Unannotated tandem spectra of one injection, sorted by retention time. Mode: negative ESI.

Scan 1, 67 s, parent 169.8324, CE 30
strong (>30%): 132.866 134.864
medium (5-30%): 169.833

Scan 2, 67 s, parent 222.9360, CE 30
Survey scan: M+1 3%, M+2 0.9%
strong (>30%): 126.903

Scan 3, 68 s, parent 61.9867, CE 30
strong (>30%): 61.987

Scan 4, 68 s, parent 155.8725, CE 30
strong (>30%): 57.974 97.930 155.873
medium (5-30%): 129.926
weak (<5%): 92.049

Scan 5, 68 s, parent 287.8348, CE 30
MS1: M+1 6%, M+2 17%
strong (>30%): 229.860
medium (5-30%): 57.974 165.916

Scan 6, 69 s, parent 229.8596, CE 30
strong (>30%): 57.974 229.859
medium (5-30%): 165.915

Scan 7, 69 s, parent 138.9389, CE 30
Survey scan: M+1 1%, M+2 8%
strong (>30%): 57.974
medium (5-30%): 51.889 75.148 121.886

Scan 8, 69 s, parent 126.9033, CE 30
strong (>30%): 126.903
weak (<5%): 55.251 67.531 85.637 101.122

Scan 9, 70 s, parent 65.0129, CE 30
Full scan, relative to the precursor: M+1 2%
strong (>30%): 65.013
weak (<5%): 64.005

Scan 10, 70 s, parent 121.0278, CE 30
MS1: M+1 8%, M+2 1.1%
strong (>30%): 121.028
weak (<5%): 77.537 111.251 113.432

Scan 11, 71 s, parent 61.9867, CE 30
strong (>30%): 61.987

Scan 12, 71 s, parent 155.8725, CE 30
strong (>30%): 57.974 155.875
weak (<5%): 72.964 92.049

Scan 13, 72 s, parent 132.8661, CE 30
strong (>30%): 132.866
weak (<5%): 55.911 66.883 83.082 90.897

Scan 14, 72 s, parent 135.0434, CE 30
strong (>30%): 134.864 134.893 135.043
medium (5-30%): 134.035
weak (<5%): 134.951

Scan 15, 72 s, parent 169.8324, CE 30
strong (>30%): 134.864
medium (5-30%): 132.866 169.833

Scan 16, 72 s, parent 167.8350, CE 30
strong (>30%): 132.866
medium (5-30%): 167.835

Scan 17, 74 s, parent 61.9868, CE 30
strong (>30%): 61.987

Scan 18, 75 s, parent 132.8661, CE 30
strong (>30%): 132.866
weak (<5%): 53.279 56.861 64.708 80.774 87.873 103.526

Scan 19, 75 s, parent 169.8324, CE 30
strong (>30%): 134.864
medium (5-30%): 132.866 169.832

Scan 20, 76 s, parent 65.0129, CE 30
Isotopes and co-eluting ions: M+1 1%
strong (>30%): 65.013
weak (<5%): 64.005 64.944

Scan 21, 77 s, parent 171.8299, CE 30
strong (>30%): 134.864 136.861 171.830
weak (<5%): 99.924 112.861 115.919

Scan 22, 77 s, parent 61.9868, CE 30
strong (>30%): 61.987

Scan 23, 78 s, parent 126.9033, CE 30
strong (>30%): 126.903
weak (<5%): 126.874 126.926

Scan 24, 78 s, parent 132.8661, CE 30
strong (>30%): 51.361 69.418 77.408 94.591 97.275 105.388 132.866

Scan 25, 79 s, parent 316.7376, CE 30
strong (>30%): 316.738
medium (5-30%): 126.903
weak (<5%): 79.182

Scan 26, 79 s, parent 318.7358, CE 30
strong (>30%): 318.736
medium (5-30%): 126.903

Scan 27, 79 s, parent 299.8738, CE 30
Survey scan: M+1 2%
strong (>30%): 126.903
medium (5-30%): 254.816

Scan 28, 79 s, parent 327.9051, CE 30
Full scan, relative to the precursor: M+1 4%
strong (>30%): 126.903

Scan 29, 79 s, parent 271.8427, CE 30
strong (>30%): 126.903
medium (5-30%): 254.816 271.843

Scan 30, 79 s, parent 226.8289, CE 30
strong (>30%): 99.924 226.829

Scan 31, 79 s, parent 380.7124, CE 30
strong (>30%): 126.903
medium (5-30%): 380.712

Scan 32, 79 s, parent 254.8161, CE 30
strong (>30%): 126.903
medium (5-30%): 254.816

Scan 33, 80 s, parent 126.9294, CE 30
strong (>30%): 126.903
weak (<5%): 126.875 126.926

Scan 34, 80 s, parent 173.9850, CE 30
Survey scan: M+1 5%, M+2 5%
strong (>30%): 94.028 173.985

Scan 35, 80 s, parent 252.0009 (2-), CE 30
strong (>30%): 79.956 212.022 216.980 252.001
medium (5-30%): 123.007 124.015 137.023 197.796 212.524
weak (<5%): 80.964 172.044 202.964 304.223 424.043

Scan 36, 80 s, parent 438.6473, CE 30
strong (>30%): 311.744
medium (5-30%): 304.191 304.227
weak (<5%): 112.981 213.110 224.807 239.255

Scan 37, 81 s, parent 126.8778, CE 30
strong (>30%): 81.976 126.879

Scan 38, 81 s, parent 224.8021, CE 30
strong (>30%): 224.802
medium (5-30%): 126.903
weak (<5%): 70.085 198.840

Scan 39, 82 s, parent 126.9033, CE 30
strong (>30%): 126.903
weak (<5%): 126.880

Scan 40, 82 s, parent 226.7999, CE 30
strong (>30%): 113.023 183.065 226.800
medium (5-30%): 97.028 99.924 109.064 111.043 126.903 139.075 153.054 165.054
weak (<5%): 69.033 77.975 83.049 121.064

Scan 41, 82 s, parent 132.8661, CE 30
strong (>30%): 132.866
weak (<5%): 79.027 103.924

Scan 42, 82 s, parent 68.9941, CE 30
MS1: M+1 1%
strong (>30%): 68.994

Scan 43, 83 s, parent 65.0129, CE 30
strong (>30%): 65.013
weak (<5%): 62.513

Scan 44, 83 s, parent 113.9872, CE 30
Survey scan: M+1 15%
strong (>30%): 68.994 69.997
medium (5-30%): 55.502 59.492 83.394 90.656 100.059

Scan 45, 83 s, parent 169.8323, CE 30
strong (>30%): 132.866 134.864
medium (5-30%): 169.832

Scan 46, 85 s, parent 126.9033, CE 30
strong (>30%): 126.903
weak (<5%): 126.880 127.039

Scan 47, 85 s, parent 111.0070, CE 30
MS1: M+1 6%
strong (>30%): 55.017 83.012
medium (5-30%): 111.007
weak (<5%): 69.670 77.711 79.511 106.574

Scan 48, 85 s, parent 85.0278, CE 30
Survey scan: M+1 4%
strong (>30%): 59.671 59.863

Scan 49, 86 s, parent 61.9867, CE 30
strong (>30%): 61.987

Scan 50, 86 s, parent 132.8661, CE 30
strong (>30%): 132.866
weak (<5%): 56.521 109.403

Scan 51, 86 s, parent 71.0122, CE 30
strong (>30%): 71.012
medium (5-30%): 53.002

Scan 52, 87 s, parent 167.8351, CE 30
strong (>30%): 132.866
medium (5-30%): 167.835

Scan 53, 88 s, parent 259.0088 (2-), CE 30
strong (>30%): 79.956 219.030 259.009
medium (5-30%): 123.007 137.023 211.518 216.980 219.532 230.995 358.104 438.059
weak (<5%): 80.963 124.014 200.346 299.021 423.038

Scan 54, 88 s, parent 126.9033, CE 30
strong (>30%): 126.903
weak (<5%): 52.471 58.690 73.257 88.553 90.892 113.561 115.302

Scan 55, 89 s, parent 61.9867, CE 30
strong (>30%): 61.987

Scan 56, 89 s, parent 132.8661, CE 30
strong (>30%): 132.866
weak (<5%): 117.924 124.084

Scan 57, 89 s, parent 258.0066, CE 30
strong (>30%): 178.049
medium (5-30%): 258.007
weak (<5%): 221.841

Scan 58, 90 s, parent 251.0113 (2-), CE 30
strong (>30%): 79.956 211.033 251.011
medium (5-30%): 203.521 211.534 342.109 421.058 422.065
weak (<5%): 80.964 137.023 151.039 163.542 204.023 407.043 423.069

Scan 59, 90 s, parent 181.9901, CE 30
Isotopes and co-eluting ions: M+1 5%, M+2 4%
strong (>30%): 181.990
medium (5-30%): 138.054
weak (<5%): 61.969 123.031

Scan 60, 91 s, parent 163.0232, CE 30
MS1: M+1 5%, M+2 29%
strong (>30%): 63.004 99.007 119.049 143.014
medium (5-30%): 50.926 118.923 142.100 163.020

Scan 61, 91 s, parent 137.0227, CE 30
strong (>30%): 93.033 137.022

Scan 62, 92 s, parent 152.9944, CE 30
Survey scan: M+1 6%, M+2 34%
strong (>30%): 135.044
medium (5-30%): 57.248 63.273 98.754 109.029 127.174 148.572

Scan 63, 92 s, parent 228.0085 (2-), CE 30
strong (>30%): 79.956 188.030 228.009 269.011
medium (5-30%): 188.531 199.006 199.452 376.060
weak (<5%): 53.490 55.761 60.121 60.852 76.717 79.358 86.540 87.594 93.542 189.053 272.986 407.037

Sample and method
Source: Homo sapiens
Mass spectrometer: Thermo Q Exactive Plus Orbitrap
Material: jejunum lumen supernatant
Time: time point 4
Method: HILIC, negative mode
Run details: factor: Time point 4
Project: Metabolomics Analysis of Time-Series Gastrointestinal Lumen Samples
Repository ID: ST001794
